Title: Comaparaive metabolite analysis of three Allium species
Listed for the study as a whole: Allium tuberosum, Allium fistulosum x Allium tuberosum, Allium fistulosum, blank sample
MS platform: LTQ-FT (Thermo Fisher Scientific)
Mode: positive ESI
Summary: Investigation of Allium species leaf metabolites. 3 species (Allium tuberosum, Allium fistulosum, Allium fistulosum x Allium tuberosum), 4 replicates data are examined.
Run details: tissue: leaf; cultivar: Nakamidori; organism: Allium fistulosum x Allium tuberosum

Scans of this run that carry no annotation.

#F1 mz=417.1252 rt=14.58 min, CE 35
372.2549 : 100 / 400.1122 : 93 /
320.0887 : 86 / 399.0211 : 48 /
371.1153 : 18 / 217.1015 : 14 /
264.1584 : 11 / 199.1184 : 9 /
296.1373 : 9 / 251.1891 : 9 /
348.1495 : 8 / 257.0469 : 8 /
388.1035 : 7 / 274.0368 : 6 /
370.2480 : 5 / 342.2595 : 3 /
408.0677 : 3 / 171.0747 : 3

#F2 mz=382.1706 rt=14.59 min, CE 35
220.0939 : 100 / 313.9682 : 88 /
313.1623 : 9 / 364.0807 : 3 /
202.1885 : 3

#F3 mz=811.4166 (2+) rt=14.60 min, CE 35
737.1402 : 100 / 736.2817 : 89 /
680.5211 : 50 / 679.8163 : 40 /
788.1326 : 35 / 1164.5863 : 27 /
666.0460 : 23 / 1165.5352 : 14 /
722.4496 : 14 / 1065.4410 : 13 /
793.1813 : 12 / 801.8028 : 11 /
1221.5914 : 10 / 794.1490 : 9 /
723.0984 : 9 / 1066.5060 : 7 /
727.9181 : 7 / 789.0290 : 7 /
1222.6592 : 6 / 308.1295 : 5 /
994.4653 : 5 / 995.5344 : 4 /
681.4343 : 4 / 1166.5452 : 3

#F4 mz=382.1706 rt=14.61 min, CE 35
314.0245 : 100 / 220.0890 : 72 /
364.0549 : 5

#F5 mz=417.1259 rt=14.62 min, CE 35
320.0923 : 100 / 372.0757 : 96 /
400.1320 : 90 / 399.0812 : 43 /
371.0850 : 18 / 217.0225 : 15 /
264.1934 : 13 / 348.0173 : 12 /
296.1772 : 11 / 251.1649 : 9 /
199.0864 : 9 / 387.9998 : 8 /
257.0820 : 8 / 408.3504 : 5 /
342.0828 : 5 / 274.1237 : 5 /
370.0940 : 4 / 171.0644 : 3

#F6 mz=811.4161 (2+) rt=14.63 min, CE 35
736.5906 : 100 / 680.0959 : 50 /
737.4670 : 19 / 1164.5537 : 18 /
722.5980 : 13 / 681.0005 : 13 /
788.5848 : 12 / 787.8762 : 12 /
1165.5448 : 10 / 1065.5016 : 9 /
665.8415 : 9 / 666.5621 : 8 /
801.6848 : 7 / 793.2300 : 7 /
1221.5793 : 6 / 794.1125 : 5 /
1222.5739 : 5 / 1066.5339 : 5 /
994.4985 : 4 / 727.6397 : 4

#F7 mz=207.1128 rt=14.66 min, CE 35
151.0408 : 100 / 191.0418 : 51 /
145.1080 : 33 / 161.0551 : 20 /
175.1065 : 18 / 189.1092 : 10 /
193.0697 : 10 / 197.8132 : 5 /
165.8943 : 4 / 177.0666 : 4 /
179.0342 : 3

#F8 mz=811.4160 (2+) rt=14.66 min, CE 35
737.0139 : 100 / 736.3061 : 93 /
679.7947 : 46 / 680.4113 : 38 /
788.0963 : 27 / 1164.5020 : 27 /
666.0931 : 20 / 722.7160 : 18 /
1165.5720 : 17 / 1065.4421 : 12 /
801.8421 : 12 / 793.2676 : 11 /
681.0831 : 11 / 794.0682 : 10 /
1221.6421 : 9 / 1222.6499 : 8 /
1066.4825 : 7 / 737.9146 : 7 /
789.1223 : 7 / 994.4924 : 6 /
728.3450 : 6 / 723.5630 : 5 /
727.5665 : 5 / 308.1052 : 4 /
456.2899 : 4 / 1166.5988 : 4 /
439.0527 : 3 / 995.5818 : 3 /
1223.6295 : 3

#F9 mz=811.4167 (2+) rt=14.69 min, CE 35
736.3937 : 100 / 737.0733 : 97 /
680.1174 : 89 / 788.1093 : 36 /
1164.5234 : 26 / 666.1031 : 21 /
722.6436 : 20 / 680.9952 : 19 /
1165.5837 : 17 / 801.8057 : 15 /
1065.4686 : 14 / 793.2310 : 12 /
1221.4961 : 10 / 728.1174 : 9 /
794.0751 : 9 / 1222.5161 : 7 /
789.0819 : 6 / 994.3915 : 6 /
1066.4819 : 5 / 723.4980 : 5 /
1166.6102 : 4 / 439.2066 : 4 /
308.2372 : 3 / 609.3353 : 3 /
626.4471 : 3 / 456.2238 : 3

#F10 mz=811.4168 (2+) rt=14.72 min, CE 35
736.5774 : 100 / 680.0704 : 50 /
788.1271 : 21 / 1164.5869 : 17 /
737.5142 : 17 / 666.0754 : 13 /
1165.5364 : 13 / 681.0254 : 12 /
722.5964 : 11 / 1221.5890 : 7 /
793.1634 : 7 / 1065.4830 : 7 /
801.6583 : 5 / 727.6697 : 5 /
723.5298 : 5 / 1222.5675 : 4 /
1166.5764 : 4 / 793.9240 : 3

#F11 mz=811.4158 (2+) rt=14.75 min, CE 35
736.4088 : 100 / 737.0770 : 88 /
679.8348 : 51 / 680.5716 : 41 /
788.0753 : 29 / 1164.5901 : 27 /
722.6824 : 22 / 666.1140 : 21 /
1165.5912 : 17 / 1065.5021 : 12 /
1221.5527 : 10 / 801.6501 : 10 /
793.2051 : 9 / 794.0406 : 9 /
1066.5210 : 7 / 788.9577 : 7 /
994.4774 : 7 / 1222.5458 : 6 /
727.7263 : 6 / 1166.6345 : 6 /
723.6181 : 4 / 738.0237 : 4 /
995.4695 : 3 / 308.1434 : 3 /
666.9231 : 3 / 456.2062 : 3

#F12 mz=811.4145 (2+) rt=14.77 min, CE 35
736.9993 : 100 / 736.3085 : 97 /
680.0729 : 84 / 788.1207 : 35 /
1164.5651 : 30 / 722.5790 : 21 /
1165.5341 : 19 / 680.9933 : 16 /
665.7690 : 15 / 666.5775 : 13 /
1221.5576 : 13 / 793.2253 : 11 /
1065.4875 : 9 / 789.0464 : 9 /
802.1324 : 9 / 737.9153 : 8 /
727.9653 : 8 / 1066.4832 : 8 /
994.4211 : 8 / 793.8929 : 7 /
1222.5764 : 7 / 723.5428 : 6 /
801.3968 : 5 / 995.4709 : 4 /
1166.6833 : 4 / 308.1564 : 4 /
439.3568 : 3 / 794.7635 : 3

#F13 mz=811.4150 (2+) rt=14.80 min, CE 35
737.1204 : 100 / 736.2899 : 69 /
680.5103 : 45 / 679.7877 : 42 /
1164.5356 : 23 / 722.6376 : 20 /
1165.5863 : 14 / 788.4252 : 14 /
793.5709 : 13 / 801.8344 : 12 /
666.5863 : 11 / 787.8252 : 11 /
665.8065 : 10 / 1221.5499 : 9 /
1065.4849 : 8 / 1222.5801 : 8 /
789.1086 : 8 / 1166.5491 : 7 /
727.9498 : 7 / 994.3769 : 7 /
1066.4897 : 6 / 723.4325 : 5 /
792.7459 : 5 / 308.1919 : 4 /
456.0907 : 4 / 681.3731 : 4

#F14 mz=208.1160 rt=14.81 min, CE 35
192.0512 : 100 / 161.9895 : 100 /
138.1755 : 81 / 166.9366 : 78 /
190.2151 : 63 / 193.0168 : 49 /
152.0711 : 46 / 184.9293 : 43 /
186.9219 : 42 / 180.0961 : 32 /
177.9474 : 32 / 176.1222 : 30 /
149.1015 : 28 / 165.9570 : 26 /
134.1107 : 21 / 145.0547 : 16 /
195.8313 : 13 / 191.0921 : 13 /
162.8364 : 11 / 151.1724 : 11 /
146.0630 : 10 / 120.9551 : 10 /
121.8974 : 8 / 199.1403 : 7 /
195.1384 : 6 / 110.1196 : 6 /
193.9612 : 5 / 123.1474 : 5 /
172.2185 : 5 / 181.0920 : 4 /
124.0332 : 3 / 164.1256 : 3

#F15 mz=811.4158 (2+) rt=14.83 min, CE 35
737.0222 : 100 / 736.3140 : 93 /
680.5164 : 53 / 679.7824 : 50 /
788.0784 : 31 / 666.0596 : 27 /
1164.4950 : 26 / 1165.5190 : 17 /
723.2925 : 15 / 793.1746 : 14 /
801.8065 : 13 / 1065.4962 : 12 /
1221.5560 : 12 / 722.4149 : 11 /
794.0427 : 9 / 789.1314 : 8 /
727.8414 : 8 / 1222.5306 : 8 /
1066.4944 : 7 / 994.4506 : 7 /
737.9582 : 5 / 308.2850 : 5 /
666.9980 : 5 / 1166.5295 : 5 /
995.5401 : 3 / 456.2858 : 3

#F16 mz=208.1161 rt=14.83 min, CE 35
192.0558 : 100 / 162.0470 : 93 /
138.1097 : 87 / 167.0723 : 71 /
190.0558 : 66 / 176.1510 : 48 /
187.0238 : 39 / 184.7941 : 37 /
193.0410 : 34 / 191.0527 : 31 /
180.1785 : 25 / 149.1532 : 22 /
193.9908 : 20 / 199.1013 : 17 /
164.1605 : 15 / 133.0891 : 14 /
122.1153 : 10 / 134.0078 : 9 /
89.0061 : 9 / 178.1373 : 9 /
160.1248 : 8 / 196.0229 : 7 /
89.9454 : 7 / 194.8857 : 6 /
200.2025 : 5 / 172.1963 : 5 /
73.9694 : 4 / 145.1418 : 4 /
95.0726 : 4 / 109.9815 : 4 /
155.0915 : 3 / 108.9791 : 3

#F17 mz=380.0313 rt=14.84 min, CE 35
311.9163 : 100

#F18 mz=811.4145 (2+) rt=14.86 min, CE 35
736.9997 : 100 / 736.3234 : 100 /
680.5591 : 51 / 679.8011 : 47 /
788.1376 : 30 / 1164.4939 : 28 /
722.6125 : 20 / 1165.5144 : 17 /
666.5966 : 14 / 793.1321 : 13 /
1065.4963 : 13 / 801.7913 : 12 /
665.7823 : 12 / 1221.5979 : 12 /
994.4290 : 8 / 794.0336 : 7 /
1222.6389 : 7 / 728.1122 : 6 /
1066.5459 : 6 / 789.1689 : 6 /
723.4982 : 6 / 737.9772 : 5 /
1166.5344 : 5 / 308.2418 : 4 /
456.2613 : 3 / 1223.5999 : 3 /
780.2779 : 3 / 727.4084 : 3 /
538.2341 : 3 / 995.5073 : 3

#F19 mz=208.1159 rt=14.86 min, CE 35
192.0145 : 100 / 167.0060 : 92 /
138.0893 : 91 / 152.1849 : 84 /
187.2314 : 72 / 162.0302 : 67 /
190.1873 : 65 / 180.1523 : 60 /
184.8366 : 48 / 151.1115 : 43 /
176.1312 : 38 / 192.9971 : 36 /
190.9850 : 33 / 166.1710 : 31 /
193.9833 : 18 / 149.0237 : 16 /
89.0566 : 15 / 164.1033 : 14 /
196.1542 : 12 / 163.1561 : 11 /
172.1868 : 11 / 146.1263 : 11 /
90.0777 : 11 / 186.1339 : 10 /
121.9389 : 9 / 145.1029 : 9 /
136.1685 : 7 / 160.1182 : 6 /
148.1292 : 6 / 127.1510 : 5 /
114.0146 : 3

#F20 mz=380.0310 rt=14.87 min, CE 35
311.9984 : 100 / 311.2778 : 20

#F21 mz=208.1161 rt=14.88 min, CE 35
162.0918 : 100 / 152.1989 : 90 /
138.1308 : 86 / 192.0545 : 83 /
190.0678 : 75 / 180.0484 : 72 /
167.0009 : 59 / 184.8421 : 55 /
151.0353 : 51 / 134.0768 : 39 /
133.0306 : 37 / 148.9801 : 34 /
176.0420 : 33 / 193.0569 : 30 /
191.1216 : 27 / 146.0421 : 19 /
89.0949 : 16 / 166.0818 : 14 /
194.1649 : 14 / 196.1981 : 13 /
178.0051 : 12 / 145.0557 : 12 /
174.8911 : 11 / 164.1517 : 10 /
183.9314 : 8 / 90.0146 : 7 /
185.9653 : 6 / 121.0259 : 5 /
176.8113 : 4 / 97.0344 : 4 /
98.9735 : 3 / 116.0690 : 3

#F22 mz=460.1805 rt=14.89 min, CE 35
166.0274 : 100 / 442.1336 : 5

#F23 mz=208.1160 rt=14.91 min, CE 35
152.1211 : 100 / 187.1156 : 90 /
167.0768 : 88 / 179.9511 : 76 /
138.0406 : 75 / 162.1251 : 75 /
192.0529 : 65 / 190.0821 : 60 /
184.8160 : 41 / 193.1146 : 27 /
166.0785 : 25 / 151.0533 : 24 /
176.0746 : 20 / 146.1802 : 18 /
194.0607 : 17 / 191.0616 : 17 /
164.1599 : 12 / 89.0991 : 10 /
121.0137 : 10 / 149.1162 : 9 /
172.0101 : 8 / 178.0774 : 7 /
200.0518 : 7 / 90.0898 : 6 /
177.0860 : 5 / 199.1982 : 5 /
119.0133 : 5 / 173.0394 : 4 /
130.8494 : 4 / 137.0499 : 3 /
160.1722 : 3 / 124.1663 : 3

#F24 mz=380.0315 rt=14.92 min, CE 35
311.9616 : 100 / 311.2440 : 10

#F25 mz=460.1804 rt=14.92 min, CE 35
166.1716 : 100 / 442.1404 : 16 /
298.1669 : 4 / 385.1033 : 3

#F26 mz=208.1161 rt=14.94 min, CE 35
138.0972 : 100 / 187.2129 : 98 /
166.9794 : 97 / 192.0868 : 93 /
162.1214 : 83 / 190.0228 : 52 /
180.1110 : 50 / 176.1358 : 49 /
191.1741 : 32 / 193.1688 : 30 /
166.0472 : 29 / 195.9349 : 29 /
185.1425 : 28 / 194.0448 : 26 /
134.1476 : 24 / 186.2287 : 16 /
149.1734 : 16 / 199.8468 : 15 /
144.8325 : 14 / 89.0508 : 11 /
171.8358 : 8 / 175.1096 : 7 /
188.8428 : 7 / 181.2315 : 6 /
116.0992 : 6 / 164.0795 : 5 /
110.0415 : 5 / 178.0552 : 4 /
146.9163 : 4 / 156.9286 : 3 /
133.1736 : 3 / 85.0660 : 3

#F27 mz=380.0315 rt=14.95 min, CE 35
311.9293 : 100

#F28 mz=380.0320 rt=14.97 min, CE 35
311.9457 : 100

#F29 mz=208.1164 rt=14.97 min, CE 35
192.0740 : 100 / 167.0461 : 86 /
138.1745 : 86 / 162.0900 : 85 /
190.1465 : 74 / 176.0040 : 67 /
179.9005 : 49 / 184.9056 : 48 /
187.0156 : 45 / 191.1755 : 37 /
193.0148 : 35 / 152.0502 : 34 /
151.1474 : 33 / 149.0531 : 23 /
134.0863 : 18 / 133.1382 : 18 /
166.0800 : 13 / 193.8898 : 11 /
199.7824 : 11 / 164.0149 : 8 /
148.1905 : 8 / 177.9583 : 8 /
120.9986 : 7 / 201.2191 : 6 /
195.7927 : 5 / 116.0632 : 4 /
172.1962 : 3 / 146.0746 : 3

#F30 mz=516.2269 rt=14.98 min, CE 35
498.2075 : 100 / 369.1402 : 13 /
268.1301 : 6 / 480.1221 : 3
